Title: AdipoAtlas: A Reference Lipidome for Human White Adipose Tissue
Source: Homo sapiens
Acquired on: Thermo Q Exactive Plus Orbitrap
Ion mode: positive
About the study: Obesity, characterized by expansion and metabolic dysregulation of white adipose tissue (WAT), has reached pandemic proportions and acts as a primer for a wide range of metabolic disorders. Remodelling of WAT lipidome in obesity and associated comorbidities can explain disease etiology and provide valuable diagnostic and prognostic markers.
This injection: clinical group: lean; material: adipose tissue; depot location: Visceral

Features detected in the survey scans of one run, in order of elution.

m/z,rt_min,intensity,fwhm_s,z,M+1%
468.972,1.18,5.5e5,5,3,52
352.231,1.18,4.5e5,5,-,-
563.364,1.18,3.0e5,5,-,-
890.641,1.18,2.7e5,11,-,-
256.264,1.18,2.2e5,8,-,-
540.427,1.19,2.1e6,5,1,33
918.600,1.19,1.5e6,15,-,-
227.176,1.19,1.4e6,19,-,-
433.205,1.19,1.3e6,18,-,-
328.212,1.19,1.2e6,4,-,-
776.574,1.19,8.4e5,10,1,51
397.805,1.19,8.1e5,10,2,25
330.228,1.19,7.2e5,4,-,-
269.211,1.19,7.1e5,5,-,-
565.381,1.19,6.4e5,11,1,32
705.519,1.19,5.6e5,8,-,-
313.238,1.19,5.5e5,5,-,-
788.552,1.19,5.0e5,8,-,-
828.545,1.19,4.7e5,8,-,-
454.301,1.19,4.6e5,17,2,66
790.589,1.19,4.6e5,12,-,-
418.265,1.19,4.5e5,13,-,-
181.122,1.19,4.2e5,9,-,-
317.269,1.19,3.8e5,3,-,-
301.216,1.19,3.6e5,4,-,-
334.295,1.19,3.3e5,3,-,-
518.281,1.19,3.2e5,16,-,-
239.164,1.19,3.1e5,10,-,-
425.837,1.19,2.8e5,4,-,-
293.175,1.19,2.8e5,3,-,-
241.180,1.19,2.8e5,5,-,-
512.278,1.19,2.7e5,4,-,-
283.191,1.19,2.7e5,9,-,-
227.033,1.19,2.5e5,2,-,-
920.607,1.19,2.3e5,15,-,-
486.291,1.19,2.2e5,5,-,-
863.611,1.20,4.3e5,7,-,-
215.089,1.20,4.1e5,9,-,-
428.784,1.20,3.4e5,10,-,-
285.206,1.20,3.2e5,4,-,-
199.133,1.20,3.0e5,6,-,-
430.255,1.20,2.9e5,21,-,-
281.248,1.20,2.8e5,7,-,-
679.475,1.20,2.5e5,18,-,-
191.129,1.20,2.3e5,5,-,-
153.114,1.21,2.6e6,8,-,-
151.098,1.21,2.2e6,9,-,-
165.114,1.21,2.1e6,7,-,-
163.098,1.21,1.8e6,7,-,-
167.129,1.21,1.2e6,5,-,-
190.109,1.21,8.9e5,7,-,-
155.129,1.21,8.4e5,6,-,-
192.125,1.21,7.8e5,5,-,-
180.125,1.21,7.3e5,9,-,-
194.140,1.21,7.0e5,6,-,-
152.118,1.21,6.8e5,5,-,-
179.129,1.21,6.6e5,3,-,-
177.114,1.21,6.6e5,7,-,-
531.370,1.21,5.8e5,16,2,75
206.140,1.21,5.1e5,10,-,-
169.145,1.21,5.0e5,8,-,-
161.082,1.21,4.8e5,17,-,-
217.120,1.21,4.5e5,19,-,-
208.156,1.21,4.1e5,11,-,-
231.136,1.21,3.9e5,13,-,-
175.098,1.21,3.8e5,15,-,-
179.093,1.21,3.8e5,23,-,-
188.093,1.21,3.6e5,6,-,-
181.145,1.21,3.1e5,14,-,-
219.136,1.21,3.0e5,19,-,-
281.175,1.21,2.6e5,6,-,-
300.281,1.21,2.4e5,8,-,-
437.332,1.21,2.4e5,6,-,-
518.362,1.21,1.1e6,16,2,74
295.191,1.21,5.6e5,6,-,-
208.046,1.21,5.0e5,8,-,-
155.107,1.21,4.8e5,6,-,-
267.196,1.21,3.4e5,6,-,-
333.168,1.21,3.3e5,4,-,-
351.980,1.21,3.3e5,6,-,-
344.208,1.21,2.7e5,3,-,-
693.490,1.21,2.4e5,11,-,-
241.144,1.21,2.1e5,4,-,-
834.579,1.22,2.6e6,11,1,45
390.296,1.22,2.5e6,11,2,40
762.558,1.22,1.8e6,12,-,-
273.084,1.22,1.3e6,7,-,-
461.364,1.22,8.9e5,12,-,-
272.222,1.22,8.4e5,4,-,-
862.608,1.22,7.8e5,11,-,-
678.471,1.22,7.7e5,21,-,-
919.603,1.22,7.2e5,16,-,-
701.488,1.22,4.6e5,14,-,-
341.181,1.22,4.5e5,19,-,-
213.017,1.22,4.4e5,3,-,-
207.099,1.22,4.1e5,3,-,-
254.212,1.22,4.1e5,4,-,-
381.783,1.22,3.9e5,11,-,-
239.994,1.22,3.7e5,11,-,-
542.239,1.22,2.7e5,7,-,-
382.295,1.22,2.5e5,3,-,-
858.652,1.22,2.5e5,8,-,-
229.120,1.22,2.5e5,5,-,-
924.149,1.22,2.2e5,7,-,-
185.117,1.23,1.4e6,21,1,18
436.329,1.23,7.8e5,10,-,-
714.500,1.23,6.4e5,24,2,93
215.089,1.23,4.5e5,6,-,-
350.207,1.23,3.6e5,7,-,-
791.592,1.23,2.5e5,8,-,-
214.095,1.23,2.5e5,3,-,-
159.028,1.24,1.4e6,10,-,-
165.077,1.24,3.9e5,23,-,-
202.109,1.24,3.3e5,18,-,-
184.133,1.24,2.7e5,19,-,-
164.093,1.24,2.2e5,14,-,-
216.196,1.24,2.2e5,5,-,-
460.356,1.25,7.7e5,11,2,54
417.793,1.25,4.8e5,11,-,-
344.238,1.25,4.4e5,3,-,-
309.170,1.25,3.1e5,4,-,-
261.017,1.25,3.1e5,4,-,-
258.207,1.25,2.6e5,4,-,-
392.773,1.25,2.3e5,7,-,-
405.127,1.25,2.2e5,3,-,-
372.259,1.26,1.1e6,11,-,-
383.288,1.26,9.1e5,11,2,34
230.212,1.26,4.4e5,6,-,-
171.102,1.26,4.3e5,27,-,-
391.299,1.26,3.4e5,10,-,-
506.457,1.26,3.4e5,8,-,-
345.226,1.26,3.3e5,10,-,-
333.163,1.26,2.4e5,9,-,-
535.346,1.26,2.3e5,4,-,-
175.072,1.26,2.2e5,7,-,-
346.232,1.27,1.1e6,11,1,19
291.070,1.27,5.6e5,8,-,-
461.866,1.27,4.4e5,11,-,-
436.309,1.27,1.8e6,12,2,51
279.155,1.27,1.0e6,12,-,-
183.078,1.27,6.8e5,8,-,-
474.281,1.27,4.2e5,23,-,-
412.291,1.27,3.7e5,12,-,-
214.084,1.27,3.3e5,18,-,-
493.310,1.27,2.4e5,12,-,-
537.169,1.27,2.3e5,4,-,-
447.850,1.28,4.8e5,7,-,-
372.322,1.28,3.1e5,11,-,-
574.307,1.28,2.9e5,24,-,-
313.186,1.29,3.8e5,12,-,-
374.579,1.29,3.3e5,10,-,-
437.312,1.29,3.1e5,9,-,-
201.112,1.29,2.8e5,10,-,-
233.151,1.29,2.6e5,10,-,-
763.537,1.29,2.2e5,18,2,117
786.557,1.29,2.2e5,14,-,-
970.727,1.30,2.6e6,12,1,63
348.211,1.30,2.1e6,6,1,18
380.229,1.30,1.6e6,4,1,20
504.848,1.30,1.5e6,16,-,-
365.158,1.30,1.4e6,11,1,17
165.051,1.30,1.1e6,6,-,-
476.351,1.30,9.8e5,12,2,59
350.187,1.30,9.7e5,11,-,-
962.626,1.30,8.4e5,15,1,49
256.208,1.30,6.8e5,10,-,-
748.542,1.30,6.7e5,11,1,50
455.249,1.30,5.9e5,18,-,-
185.129,1.30,5.6e5,11,-,-
750.529,1.30,5.4e5,18,-,-
609.407,1.30,5.0e5,14,-,-
820.600,1.30,4.9e5,11,-,-
632.349,1.30,4.7e5,17,-,-
446.296,1.30,4.0e5,7,-,-
182.093,1.30,3.9e5,12,-,-
433.332,1.30,3.9e5,18,2,61
990.658,1.30,3.6e5,15,-,-
478.234,1.30,3.6e5,20,-,-
996.742,1.30,3.6e5,13,1,56
500.307,1.30,3.6e5,7,-,-
562.344,1.30,3.5e5,8,-,-
208.170,1.30,3.0e5,5,-,-
281.186,1.30,2.5e5,4,-,-
367.208,1.30,2.3e5,5,-,-
462.335,1.31,2.6e6,11,-,-
268.104,1.31,2.4e6,11,1,15
266.173,1.31,1.8e6,5,1,16
255.159,1.31,1.6e6,5,-,-
968.711,1.31,1.6e6,12,1,61
272.186,1.31,1.1e6,5,-,-
330.212,1.31,1.0e6,12,-,-
763.561,1.31,7.3e5,14,1,24
447.348,1.31,6.9e5,13,-,-
344.217,1.31,5.6e5,9,-,-
966.695,1.31,5.3e5,7,1,51
723.501,1.31,5.1e5,19,-,-
854.584,1.31,4.7e5,11,-,-
906.637,1.31,4.3e5,10,1,57
289.249,1.31,3.8e5,5,-,-
956.711,1.31,3.3e5,13,-,-
568.371,1.31,3.2e5,8,-,-
444.244,1.31,2.8e5,31,-,-
998.757,1.31,2.6e5,11,1,83
218.139,1.31,2.5e5,5,-,-
834.615,1.31,2.4e5,8,-,-
284.295,1.31,2.4e5,6,-,-
302.306,1.31,2.2e5,10,-,-
180.175,1.31,2.2e5,4,-,-
237.149,1.31,2.2e5,5,-,-
419.818,1.32,1.1e6,12,2,31
489.359,1.32,5.3e5,13,2,69
994.727,1.32,3.5e5,10,1,85
493.205,1.32,2.2e5,6,-,-
426.324,1.33,1.0e6,13,2,73
549.375,1.33,2.8e5,4,-,-
187.097,1.33,2.4e5,6,-,-
821.603,1.33,2.2e5,3,-,-
751.031,1.33,4.8e5,16,-,-
214.095,1.33,2.7e5,7,-,-
335.143,1.33,2.4e5,4,-,-
419.317,1.34,2.3e6,15,-,-
251.201,1.34,2.1e6,6,1,19
462.837,1.34,1.1e6,12,-,-
553.383,1.34,5.3e5,15,-,-
191.180,1.34,4.2e5,5,-,-
855.587,1.35,2.4e5,10,-,-
246.170,1.36,1.7e6,7,1,15
416.228,1.36,1.1e6,8,1,23
476.315,1.36,4.7e5,11,-,-
344.218,1.36,4.7e5,11,-,-
236.149,1.36,4.5e5,15,-,-
794.571,1.37,8.1e5,16,1,57
213.112,1.37,6.7e5,8,-,-
737.015,1.37,6.5e5,21,-,-
462.291,1.37,3.5e5,14,-,-
233.139,1.37,3.5e5,5,-,-
262.165,1.37,3.3e5,5,-,-
427.328,1.37,2.3e5,6,-,-
618.334,1.37,2.3e5,29,-,-
548.328,1.38,1.4e6,11,1,24
238.165,1.38,1.4e6,9,-,-
986.721,1.38,1.1e6,11,1,62
806.584,1.38,1.1e6,11,1,43
700.485,1.38,1.0e6,21,-,-
540.375,1.38,9.9e5,15,2,47
227.128,1.38,8.1e5,18,-,-
212.165,1.38,6.6e5,6,-,-
879.608,1.38,5.4e5,12,1,38
792.553,1.38,4.8e5,16,1,51
215.128,1.38,4.2e5,6,-,-
676.375,1.38,3.9e5,15,-,-
243.121,1.38,3.6e5,8,-,-
230.139,1.38,3.2e5,5,-,-
275.278,1.38,2.9e5,11,-,-
450.797,1.38,2.9e5,11,-,-
751.532,1.38,2.9e5,9,-,-
439.806,1.38,2.8e5,11,-,-
251.126,1.38,2.7e5,6,-,-
288.254,1.38,2.4e5,7,-,-
787.059,1.38,2.3e5,30,-,-
706.503,1.38,2.2e5,6,-,-
936.610,1.38,2.1e5,22,-,-
918.695,1.39,2.0e6,13,1,70
483.377,1.39,1.0e6,11,2,48
208.100,1.39,8.7e5,12,-,-
492.808,1.39,4.1e5,15,-,-
214.095,1.39,2.5e5,7,-,-
197.118,1.39,2.4e5,35,-,-
892.584,1.39,2.4e5,20,-,-
219.098,1.39,2.4e5,10,-,-
414.787,1.39,2.3e5,12,-,-
773.545,1.39,2.2e5,26,-,-
946.727,1.40,1.9e6,12,1,63
477.231,1.40,1.5e6,21,-,-
722.498,1.40,1.3e6,21,2,78
526.861,1.40,1.1e6,16,-,-
944.711,1.40,1.1e6,11,1,57
192.125,1.40,1.0e6,6,-,-
962.721,1.40,9.2e5,11,1,61
736.513,1.40,8.5e5,23,-,-
482.369,1.40,7.5e5,12,2,61
229.144,1.40,5.6e5,7,-,-
169.145,1.40,4.6e5,8,-,-
949.746,1.40,4.4e5,10,-,-
463.338,1.40,4.2e5,9,-,-
280.176,1.40,3.7e5,6,-,-
338.218,1.40,3.7e5,4,-,-
388.266,1.40,3.4e5,6,-,-
544.304,1.40,3.4e5,15,-,-
958.690,1.40,3.2e5,8,-,-
984.706,1.40,3.2e5,9,-,-
300.299,1.40,2.7e5,4,-,-
937.709,1.40,2.5e5,13,-,-
152.082,1.40,2.3e5,8,-,-
386.239,1.40,2.3e5,10,-,-
398.342,1.40,2.2e5,17,-,-
274.274,1.40,1.5e6,11,-,-
878.605,1.40,1.4e6,12,-,-
405.301,1.40,1.3e6,12,-,-
403.796,1.40,5.9e5,8,-,-
230.175,1.40,5.9e5,5,-,-
385.207,1.40,4.6e5,16,-,-
245.139,1.40,3.9e5,7,-,-
553.884,1.40,3.5e5,15,2,43
491.834,1.40,3.0e5,17,-,-
932.711,1.40,2.7e5,10,-,-
960.705,1.40,2.6e5,11,1,78
511.874,1.40,2.6e5,11,2,85
973.742,1.40,2.6e5,8,-,-
429.233,1.40,2.5e5,30,-,-
458.824,1.41,1.2e6,11,2,31
469.361,1.41,7.6e5,13,2,48
247.154,1.41,5.6e5,5,-,-
388.241,1.41,3.0e5,4,-,-
948.742,1.42,7.1e5,12,-,-
964.737,1.42,5.6e5,15,1,80
372.231,1.42,4.8e5,11,-,-
527.362,1.42,4.5e5,12,-,-
498.866,1.42,4.0e5,14,-,-
898.610,1.42,3.0e5,10,1,55
437.363,1.42,2.6e5,6,-,-
394.213,1.43,5.8e5,12,-,-
205.091,1.43,5.7e5,12,-,-
737.516,1.43,3.7e5,20,-,-
395.214,1.43,2.5e5,14,-,-
323.182,1.44,1.1e6,13,-,-
405.803,1.44,6.0e5,11,-,-
280.186,1.44,2.8e5,8,3,49
526.359,1.45,1.9e6,17,-,-
498.364,1.45,7.4e5,12,-,-
448.839,1.45,4.3e5,14,-,-
455.346,1.45,3.4e5,6,-,-
785.550,1.45,3.3e5,18,2,67
557.359,1.45,2.4e5,20,-,-
300.299,1.45,2.4e5,7,-,-
371.228,1.46,2.7e6,12,-,-
458.322,1.46,2.0e6,12,-,-
153.114,1.46,1.8e6,4,-,-
409.184,1.46,1.0e6,12,1,22
167.129,1.46,8.7e5,4,-,-
180.125,1.46,6.1e5,2,-,-
416.286,1.46,5.5e5,12,1,26
155.129,1.46,5.0e5,4,-,-
511.372,1.46,4.7e5,12,-,-
204.125,1.46,4.5e5,9,-,-
419.775,1.46,2.9e5,9,-,-
513.849,1.46,2.6e5,11,-,-
175.098,1.46,2.5e5,4,-,-
391.262,1.46,2.3e5,9,-,-
159.113,1.46,2.5e5,10,-,-
203.139,1.46,2.4e5,15,-,-
579.372,1.48,2.7e5,19,-,-
388.244,1.48,2.7e5,10,-,-
772.586,1.49,2.7e5,16,-,-
441.330,1.50,2.2e6,15,2,50
484.348,1.50,1.6e6,14,-,-
390.259,1.50,1.2e6,12,-,-
526.293,1.50,8.0e5,13,-,-
183.138,1.50,8.0e5,6,-,-
592.354,1.50,7.5e5,12,1,28
1006.652,1.50,4.8e5,10,1,59
388.268,1.50,4.0e5,10,-,-
934.690,1.50,2.9e5,12,-,-
256.264,1.50,2.8e5,36,-,-
515.323,1.50,2.4e5,13,-,-
811.597,1.50,2.4e5,9,-,-
792.569,1.50,2.1e5,9,-,-
448.337,1.51,8.4e5,14,1,20
766.539,1.51,7.4e5,15,1,52
936.706,1.51,4.8e5,13,-,-
382.244,1.51,4.5e5,6,-,-
216.160,1.51,4.4e5,7,-,-
488.270,1.51,2.9e5,21,-,-
653.434,1.51,2.7e5,14,-,-
864.626,1.51,2.4e5,13,-,-
606.334,1.51,2.2e5,19,-,-
499.275,1.52,3.3e5,20,-,-
434.304,1.52,3.0e5,12,-,-
247.210,1.52,2.9e5,19,-,-
215.089,1.52,3.7e5,19,-,-
214.084,1.52,3.3e5,11,-,-
471.336,1.53,7.3e5,13,-,-
374.239,1.53,7.1e5,12,-,-
198.149,1.53,5.1e5,7,-,-
155.054,1.53,3.9e5,10,-,-
484.850,1.54,9.0e5,13,-,-
502.293,1.55,6.7e5,12,-,-
505.892,1.55,4.7e5,13,-,-
850.610,1.55,4.7e5,9,-,-
246.243,1.55,4.1e5,13,-,-
745.558,1.55,2.9e5,10,-,-
472.810,1.55,2.6e5,8,2,46
923.634,1.55,2.4e5,14,-,-
470.835,1.56,2.4e6,13,-,-
284.099,1.56,1.2e6,13,1,14
742.539,1.56,9.7e5,11,-,-
770.570,1.56,9.4e5,15,1,49
772.542,1.56,5.1e5,29,2,113
768.555,1.56,5.0e5,10,1,59
759.529,1.56,4.2e5,28,-,-
